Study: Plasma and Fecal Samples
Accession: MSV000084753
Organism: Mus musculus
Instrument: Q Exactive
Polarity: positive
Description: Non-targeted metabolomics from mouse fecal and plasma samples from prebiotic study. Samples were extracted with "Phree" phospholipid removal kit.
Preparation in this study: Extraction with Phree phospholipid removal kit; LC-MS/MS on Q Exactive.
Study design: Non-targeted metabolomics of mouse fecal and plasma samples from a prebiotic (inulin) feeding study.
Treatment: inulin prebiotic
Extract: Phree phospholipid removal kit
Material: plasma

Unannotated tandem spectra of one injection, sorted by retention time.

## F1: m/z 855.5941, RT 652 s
402.155 999
384.144 707
356.149 548
338.139 530
448.160 510
458.217 392
504.223 350
310.144 350
514.280 300
430.149 195
374.160 192
420.165 188
328.154 183
440.207 143
634.358 131
340.154 112
412.212 112
532.291 110
366.134 106
588.353 101
476.228 96
282.149 94
578.297 87
275.128 86
312.159 76
219.065 75
358.164 71
486.285 67
560.284 65
430.221 61
486.211 58
330.170 55
764.495 50
386.159 47
261.075 41
320.128 40

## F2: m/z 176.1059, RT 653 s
135.079 999
176.106 451
134.071 417
94.053 124
82.053 80
153.090 42
108.069 41
95.061 39
93.045 38
109.040 21
136.074 20
161.082 17
120.056 14
96.045 13
149.082 11

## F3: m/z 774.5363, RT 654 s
257.081 999
321.097 774
433.222 699
303.086 599
229.086 557
377.160 542
331.154 439
275.091 432
359.149 405
507.295 375
367.103 373
423.165 316
405.227 296
339.107 243
303.158 206
349.093 192
293.102 159
201.091 141
451.232 136
553.301 135
247.097 135
215.070 128
285.076 123
349.163 120
479.301 117
275.127 111
479.227 107
497.238 86
277.107 79
395.171 77
289.143 76
259.097 72
377.230 62
313.144 60
187.075 58
305.102 55

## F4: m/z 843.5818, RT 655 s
87.092 999
843.592 213
625.378 125
420.165 95
85.077 87
421.168 70
318.099 44
313.789 43
624.378 41
209.079 41
375.238 36
749.615 35
438.321 34
352.753 34

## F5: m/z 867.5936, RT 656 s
414.155 999
396.144 645
350.139 626
368.149 547
460.160 531
322.144 469
470.218 430
526.280 368
516.224 348
432.165 262
386.160 211
340.154 202
452.207 190
294.149 184
352.154 184
424.212 171
600.354 162
442.150 158
646.358 155
370.165 139
378.134 137
544.290 130
498.285 120
324.159 115
219.065 112
416.171 107
273.076 105
398.160 104
488.228 100
190.123 99
590.296 95
295.133 80
245.081 77
181.050 74
329.139 71
296.164 71

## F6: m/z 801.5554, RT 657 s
219.175 999
333.097 303
334.102 222
315.087 220
379.103 197
446.223 156
436.169 146
435.164 145
316.089 129
445.221 129
380.105 118
389.159 114
390.164 110
351.109 104
287.091 97
352.111 95
566.300 93
269.081 89
270.085 79
289.107 67
371.150 65
241.087 62
520.299 62
343.152 61
510.242 61
219.196 61
372.153 58
305.103 54
271.096 54
361.092 53
259.098 52
464.234 52
344.159 48
463.231 39
492.232 37
414.835 36

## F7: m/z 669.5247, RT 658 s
669.527 999
507.417 840
339.228 796
229.002 161
173.011 105
651.507 73
214.987 69
213.006 66
653.494 66
284.266 64
283.264 60
583.411 56
567.382 53
91.919 48
247.013 46
394.305 45
311.295 38
584.529 36
329.114 36
553.000 33
157.015 31
415.226 31
165.982 28

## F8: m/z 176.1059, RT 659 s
135.079 999
176.106 440
134.071 424
94.053 137
82.053 84
108.069 46
153.090 42
95.061 42
93.045 39
109.040 22
161.082 18
120.056 15
136.074 14
96.045 12
136.087 11

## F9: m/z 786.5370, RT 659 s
333.097 999
315.086 756
389.159 599
379.102 574
445.222 516
435.165 439
269.081 414
287.091 409
351.107 361
371.149 268
361.092 247
241.086 234
519.295 202
343.154 199
463.232 194
289.107 193
565.300 167
305.102 156
317.102 155
259.096 148
271.096 138
509.239 129
243.101 124
181.050 122
407.170 113
297.076 103
329.138 88
491.230 80
213.091 78
335.113 75
261.112 71
273.076 68
361.162 65
315.159 62
301.143 61
245.081 58

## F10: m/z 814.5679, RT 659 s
333.097 999
389.160 688
315.086 687
445.223 645
379.103 640
435.165 593
269.081 428
287.091 418
351.107 411
519.296 300
371.149 288
565.302 273
241.086 258
463.232 245
343.154 238
361.092 233
289.107 215
509.239 210
305.102 165
259.096 146
271.096 138
407.171 134
181.049 133
491.228 131
297.076 120
317.101 119
243.102 106
335.111 98
361.163 87
417.229 87
315.160 85
213.091 85
261.112 74
329.140 73
273.076 68
417.154 63

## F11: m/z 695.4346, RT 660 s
269.081 999
241.086 679
333.097 526
315.087 422
287.092 395
445.223 351
389.160 342
343.154 312
213.091 265
371.149 255
417.228 220
227.070 191
351.108 180
379.103 176
315.159 165
259.096 164
289.108 120
361.092 112
297.076 109
271.097 108
199.076 106
317.102 84
245.082 82
305.102 82
243.102 79
329.136 79
181.049 73
325.144 72
251.071 71
273.078 64
389.232 60
185.097 56
361.166 55
519.296 54
215.108 53
287.165 49

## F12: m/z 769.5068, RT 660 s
269.081 999
241.086 643
343.154 416
333.097 362
445.222 360
315.086 332
287.092 304
389.160 285
417.227 280
371.148 269
213.091 217
379.102 205
315.160 197
227.071 189
519.297 151
491.301 133
259.097 132
351.107 129
289.107 104
297.078 100
271.097 94
435.164 90
361.093 79
287.164 69
199.075 68
305.102 68
361.166 62
317.102 60
273.076 56
463.231 54
181.050 52
389.233 51
251.071 48
225.092 47
245.081 46
243.102 42

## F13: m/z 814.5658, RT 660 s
269.081 999
241.086 492
519.296 480
445.222 447
343.154 404
417.228 379
491.301 248
371.149 242
287.091 210
315.087 209
333.097 198
315.158 180
389.160 173
379.103 157
227.070 148
213.091 125
435.164 120
361.165 111
259.097 89
297.076 82
509.238 67
565.296 66
351.108 66
270.084 65
389.234 63
463.234 63
289.107 60
593.367 58
305.102 55
245.081 53
271.096 52
287.165 50
325.145 49
565.375 46
361.092 45
181.050 44

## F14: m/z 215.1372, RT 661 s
215.138 999
192.019 325
147.039 272
199.106 110
174.090 108
133.023 65
173.082 37
174.077 24
133.063 20
149.018 16
122.962 13
149.997 12
188.108 12
147.066 10
145.977 10
115.013 9
132.056 9
92.038 9
200.093 7
188.093 7
175.098 6
174.009 5
198.078 5
133.051 5
129.952 5

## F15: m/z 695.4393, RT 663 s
269.081 999
241.086 720
343.154 352
287.092 281
227.069 260
213.090 250
315.087 242
417.227 240
333.098 232
315.159 231
371.148 226
389.159 152
445.221 146
677.602 124
259.098 124
199.075 123
361.163 120
305.102 80
215.106 77
491.299 75
361.091 71
251.073 70
271.098 67
379.101 66
185.096 66
225.090 62
411.928 60
653.428 56
597.809 56
441.313 55
77.073 55
311.295 54
126.085 52
81.999 42
85.062 42

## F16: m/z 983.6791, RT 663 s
456.166 999
410.160 505
428.171 402
502.171 396
520.182 389
512.228 322
364.155 280
392.149 277
438.156 275
576.244 274
474.176 265
382.165 258
632.306 247
586.301 198
530.239 193
336.159 150
642.365 140
484.160 138
568.292 123
466.223 111
412.175 103
484.233 93
762.441 87
384.181 82
558.233 79
494.216 75
366.171 73
394.165 69
400.176 67
492.189 66
338.175 57
207.065 52
318.149 49
614.293 49
548.247 47
540.295 47

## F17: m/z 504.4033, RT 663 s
266.173 999
504.402 700
248.162 449
158.964 22
90.977 16
257.947 14
250.824 13
438.965 13
126.923 12

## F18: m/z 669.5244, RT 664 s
669.525 999
507.417 836
339.228 744
229.002 174
653.492 92
651.513 89
214.987 57
283.263 53
311.294 51
583.415 51
213.007 47
415.226 46
567.382 44
399.195 43
312.299 36
247.013 36
284.268 32
197.012 30
637.463 28
232.998 26
173.011 25
601.491 24
329.118 21
198.992 18
230.982 17
81.071 14
95.087 14
229.023 13
109.102 12
248.993 12
633.509 11
255.136 11
619.911 10
495.933 10
147.117 9
459.448 9

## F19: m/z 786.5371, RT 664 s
269.081 999
241.086 626
445.222 431
343.154 412
519.296 396
417.228 387
287.092 347
315.087 345
333.097 303
371.149 254
389.160 239
379.103 236
315.159 206
491.300 203
213.091 189
435.165 150
259.096 130
289.107 123
227.071 116
351.108 112
389.233 109
361.163 105
305.102 86
361.093 84
287.163 83
271.096 77
463.235 75
243.102 71
297.076 67
199.076 57
181.049 53
317.102 50
325.144 49
335.113 49
565.297 47
273.076 46

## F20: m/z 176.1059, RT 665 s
135.079 999
176.106 446
134.071 420
94.053 134
82.053 70
108.069 43
153.090 41
95.061 38
93.045 38
109.040 24
136.074 15
161.082 15
120.056 14
96.045 13
136.087 12

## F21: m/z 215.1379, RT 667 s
215.138 999
192.019 354
147.039 284
199.106 112
133.023 69
174.090 57
173.082 21
149.018 20
174.077 15
115.012 13
149.998 13
133.063 11
122.961 11
174.009 9
145.977 9
147.065 6
197.128 6
188.093 6
129.951 6
188.106 6
95.017 5

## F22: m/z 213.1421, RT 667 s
213.142 999
145.043 286
129.048 178
195.131 176
197.111 91
190.004 81
179.100 60
131.027 45
147.022 22
113.017 15
127.954 14
195.095 11
88.076 9
148.927 7
171.943 7
171.993 7
95.016 7
172.074 6
122.962 6
147.982 6

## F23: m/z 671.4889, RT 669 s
509.418 999
339.229 544
341.227 527
507.417 464
340.230 401
119.086 362
508.419 355
655.487 349
585.413 276
417.222 178
230.998 114
653.511 109
120.089 101
569.386 87
321.241 80
230.002 65
639.451 61
214.984 61
229.001 58
199.009 55
331.117 55
158.836 50
132.079 47

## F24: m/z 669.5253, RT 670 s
669.524 999
507.417 780
339.229 747
229.002 158
653.494 85
651.515 82
214.986 81
583.414 59
567.382 52
415.226 47
311.294 45
284.267 43
213.007 39
312.299 37
283.263 37
329.118 37
247.012 31
601.489 28
399.196 28
637.463 25
197.012 23
232.997 21
173.011 19
230.982 15
198.991 14
248.992 13
315.104 12
245.024 12
497.307 11
81.071 11
299.080 10
252.018 9
267.090 8
157.014 8

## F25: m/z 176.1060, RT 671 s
135.079 999
176.106 442
134.071 418
94.053 128
82.053 69
153.090 43
108.069 41
93.045 35
95.061 35
109.040 24
161.082 16
136.074 16
96.045 12
136.087 12
120.056 11

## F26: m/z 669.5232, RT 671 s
669.524 999
507.417 859
339.229 785
229.002 158
651.513 86
653.493 78
214.986 68
283.263 64
583.414 57
415.228 53
567.382 49
312.299 48
284.267 45
311.294 39
329.117 38
399.194 38
213.007 37
247.011 36
601.490 35
637.463 27
230.981 24
197.011 24
232.996 21
173.009 13
245.022 12
315.101 12
267.089 12
228.981 11
297.099 10
248.991 10
198.990 10
497.304 9
283.085 9
255.135 9
597.514 9

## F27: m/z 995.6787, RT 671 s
468.166 999
422.160 556
514.171 491
376.155 409
532.182 402
524.229 378
404.149 371
588.244 341
440.171 332
486.176 319
450.154 280
654.366 277
644.309 273
394.166 262
542.237 257
598.303 255
348.159 248
478.224 221
396.181 199
424.175 172
470.181 160
580.292 158
496.232 138
552.297 138
219.065 136
378.169 128
506.219 126
496.159 116
450.227 113
774.441 97
406.164 91
273.076 89
330.148 85
728.431 84
452.169 83
442.185 81

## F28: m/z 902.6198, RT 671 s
487.234 999
561.307 974
311.092 910
283.096 898
385.165 890
459.237 822
329.102 561
269.081 541
431.170 506
357.169 470
635.381 439
375.108 394
533.313 368
413.160 360
255.102 309
403.175 309
505.242 307
357.098 260
301.108 246
343.154 194
241.084 192
515.299 185
617.369 173
339.087 163
431.242 159
215.071 157
347.113 151
293.081 149
441.226 147
265.086 146
607.382 134
329.174 120
339.159 114
579.313 109
313.107 107
237.091 103

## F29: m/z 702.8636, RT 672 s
226.952 999
158.964 506
90.977 400
362.926 177
294.939 66
430.913 43
661.380 13

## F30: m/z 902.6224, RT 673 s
385.165 999
561.305 943
311.091 871
487.233 858
459.238 833
283.096 699
269.081 608
431.170 471
329.103 462
533.310 453
505.247 426
635.381 417
357.169 405
255.102 361
413.160 326
375.106 287
403.177 280
241.086 258
301.107 245
357.098 228
431.241 201
339.087 171
367.154 169
293.081 160
343.154 156
515.301 155
607.383 138
237.090 126
371.148 124
433.297 119
215.070 114
617.366 107
226.952 105
287.092 104
369.172 99
441.232 96

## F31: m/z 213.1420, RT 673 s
213.142 999
145.043 270
195.131 182
129.048 160
197.111 83
190.004 77
179.100 56
131.027 45
147.022 22
113.017 14
127.953 14
148.927 10
88.077 10
171.943 9
95.016 7
195.096 7
148.977 7
147.982 6
122.962 6
171.993 5

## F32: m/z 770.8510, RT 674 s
226.952 999
158.964 494
90.977 356
362.927 222
430.914 101
294.939 68
388.184 11

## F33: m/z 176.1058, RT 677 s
135.079 999
176.106 435
134.071 427
94.053 127
82.053 62
108.069 42
153.090 41
93.045 38
95.061 34
109.040 24
96.045 14
136.074 13
161.082 13
120.056 12
136.087 12

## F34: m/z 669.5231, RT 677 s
669.524 999
507.417 791
339.228 721
229.002 147
651.514 89
214.986 72
653.492 69
312.298 55
583.414 54
283.263 47
567.382 40
601.486 40
284.267 40
311.294 39
213.006 38
415.226 37
329.117 35
399.195 35
247.013 33
637.463 31
232.996 25
197.012 19
173.010 17
248.992 15
230.979 15
497.307 14
315.101 14
283.085 11
252.018 11
198.990 10
267.090 9
245.023 9

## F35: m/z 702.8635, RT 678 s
226.951 999
158.964 493
90.977 393
362.927 217
430.914 57
294.939 57

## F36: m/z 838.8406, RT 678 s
226.952 999
158.964 473
90.977 294
362.926 221
430.914 190
294.938 74
498.899 21
507.415 17

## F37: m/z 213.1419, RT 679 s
213.142 999
145.043 280
195.131 181
129.048 179
190.004 101
197.111 90
179.100 55
131.027 49
147.022 26
127.953 18
113.017 17
171.943 11
122.962 10
148.927 9
95.016 8
171.993 8
195.094 8
88.076 8
148.977 7
147.982 7
111.038 6
145.977 5

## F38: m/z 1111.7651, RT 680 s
528.186 999
464.171 737
574.192 725
482.181 656
510.177 633
436.175 485
630.255 481
584.249 400
390.171 359
418.165 347
556.182 329
566.239 318
640.312 301
500.191 283
446.161 274
454.187 259
492.164 226
538.241 225
226.951 210
760.386 206
408.180 182
546.195 168
658.325 167
520.230 144
704.323 138
420.179 128
466.185 110
890.525 109
696.376 103
602.258 100
612.241 96
622.301 86
275.128 86
448.172 86
714.378 85
492.232 84

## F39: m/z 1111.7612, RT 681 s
528.188 999
574.193 863
464.171 730
510.176 709
482.182 527
630.256 449
436.176 427
584.250 424
418.165 420
640.314 291
566.238 289
556.181 277
390.168 250
446.160 231
500.193 225
546.195 204
492.168 200
760.389 200
622.297 179
520.232 171
538.243 165
454.185 165
408.181 151
714.384 134
704.323 118
696.371 118
658.318 113
226.953 101
686.322 93
90.977 92
602.257 89
556.252 89
510.246 88
275.129 87
438.194 76
612.238 75

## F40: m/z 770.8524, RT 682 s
226.952 999
158.964 533
90.977 403
362.926 204
430.915 93
294.939 52
498.900 10
